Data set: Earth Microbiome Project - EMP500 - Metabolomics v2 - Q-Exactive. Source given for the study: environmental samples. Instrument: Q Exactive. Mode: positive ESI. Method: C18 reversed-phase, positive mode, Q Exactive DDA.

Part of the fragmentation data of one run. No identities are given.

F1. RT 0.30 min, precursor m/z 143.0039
119.988	100
137.998	94
60.951	41
129.020	16
82.945	10
101.025	9
97.076	9
106.004	8
101.977	8
102.022	8

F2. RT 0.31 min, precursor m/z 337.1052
80.948	100
164.921	62
337.105	40
82.945	16
268.871	6
278.902	5

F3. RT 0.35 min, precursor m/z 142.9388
137.998	100
119.988	94
60.951	33
129.020	20
101.025	14
106.004	14
97.076	11
101.977	10
102.022	10
120.033	7
142.939	7
128.951	6
55.935	5
119.036	5

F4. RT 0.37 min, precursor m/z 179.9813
100.024	100
118.035	53
179.981	43
82.014	12
174.976	5

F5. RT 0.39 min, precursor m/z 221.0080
197.992	100
179.981	89
100.024	55
118.035	18
210.891	9
82.014	9
202.997	7
192.949	6
84.960	5
179.100	5
192.880	4

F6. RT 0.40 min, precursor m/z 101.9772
60.951	100
97.008	15
79.006	7
60.996	6
56.965	6
78.961	5
96.972	5

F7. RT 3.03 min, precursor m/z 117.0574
117.057	100
97.008	18
57.935	15
75.936	9
100.112	6
56.965	6
90.035	5
88.106	5
97.904	5
88.879	5
57.988	4

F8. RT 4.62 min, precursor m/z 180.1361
56.965	100
116.002	33
97.991	30
134.012	28
113.964	12
131.974	10
108.124	5
70.969	5

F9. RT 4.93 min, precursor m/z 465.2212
465.221	100
181.059	37
205.083	13
363.151	11
307.153	9
57.070	7
329.171	7
281.073	5
307.357	4
140.017	4
101.962	3

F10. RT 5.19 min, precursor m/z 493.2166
391.148	100
493.216	29
181.059	21

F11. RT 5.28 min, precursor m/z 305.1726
305.173	100
90.977	16
141.032	7

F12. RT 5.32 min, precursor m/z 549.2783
197.052	100
464.177	90
449.152	69
269.076	40
286.078	36
253.080	31
197.067	25
181.058	23
138.053	18
140.031	17
254.088	11
83.034	10
110.021	9
180.050	9
167.055	8
458.075	7
493.304	7
265.773	6
54.946	5
52.065	5

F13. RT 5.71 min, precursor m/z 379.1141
311.126	100
142.939	32

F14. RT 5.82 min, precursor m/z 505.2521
197.052	100
286.079	29
138.053	16
181.058	15
197.066	14
254.087	13
458.240	11
140.032	7
180.050	6
83.034	6
110.021	6
126.887	5
95.108	5

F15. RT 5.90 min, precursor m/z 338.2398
338.240	100
320.231	11
89.060	4

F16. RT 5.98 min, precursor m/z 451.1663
315.191	100
126.022	13
183.043	10
427.976	7
316.711	6
280.264	5
51.000	4
73.976	4

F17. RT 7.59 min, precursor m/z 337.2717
337.271	100
64.978	85
200.953	9
230.279	9
180.154	9
223.062	8

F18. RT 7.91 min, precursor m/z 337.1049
337.105	100
64.978	92
200.953	11
314.993	6
220.153	5
261.041	5
159.049	5

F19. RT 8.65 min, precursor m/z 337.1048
64.978	100
337.105	64
200.953	12
215.119	6

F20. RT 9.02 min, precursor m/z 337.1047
64.978	100
337.104	78
200.952	17
266.191	7
138.080	6
215.966	6
135.885	5
147.178	5
95.929	5

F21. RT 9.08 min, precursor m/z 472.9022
361.193	100
64.978	56
305.130	50
200.952	49
417.256	34
249.068	32
57.070	9
266.840	4

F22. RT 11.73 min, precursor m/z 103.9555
62.929	100
60.081	8

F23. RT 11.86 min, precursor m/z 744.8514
200.952	100
64.978	62
336.928	27
404.915	8
226.952	6
91.869	6
90.977	4

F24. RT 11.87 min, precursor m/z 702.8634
226.952	100
158.964	64
90.977	45
362.925	11
613.207	5
579.199	4

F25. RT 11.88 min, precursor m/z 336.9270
64.978	100
200.952	14

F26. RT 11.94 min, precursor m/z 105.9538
97.008	100
64.928	73
78.997	14
99.003	13
60.987	5

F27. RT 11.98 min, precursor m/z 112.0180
89.002	100
70.942	91
88.952	56
98.007	52
106.963	14
88.004	6

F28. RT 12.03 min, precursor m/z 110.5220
87.004	100
77.999	20
88.004	20
97.010	7
96.009	5
90.948	5

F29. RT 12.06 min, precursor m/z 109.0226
86.007	100
67.935	69
77.001	12
95.012	9
72.937	5
90.948	4

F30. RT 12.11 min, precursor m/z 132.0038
72.938	100
90.948	80
113.964	65
88.004	35
122.019	26
108.958	25
62.930	18
97.010	17
89.002	15
121.966	14
90.903	13
99.003	13
98.007	7
115.964	5

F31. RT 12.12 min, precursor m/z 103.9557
97.008	100
62.930	42
78.997	12
99.003	9
60.987	5

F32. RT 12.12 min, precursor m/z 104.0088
97.008	100
62.930	50
78.997	13
99.003	9
60.987	5
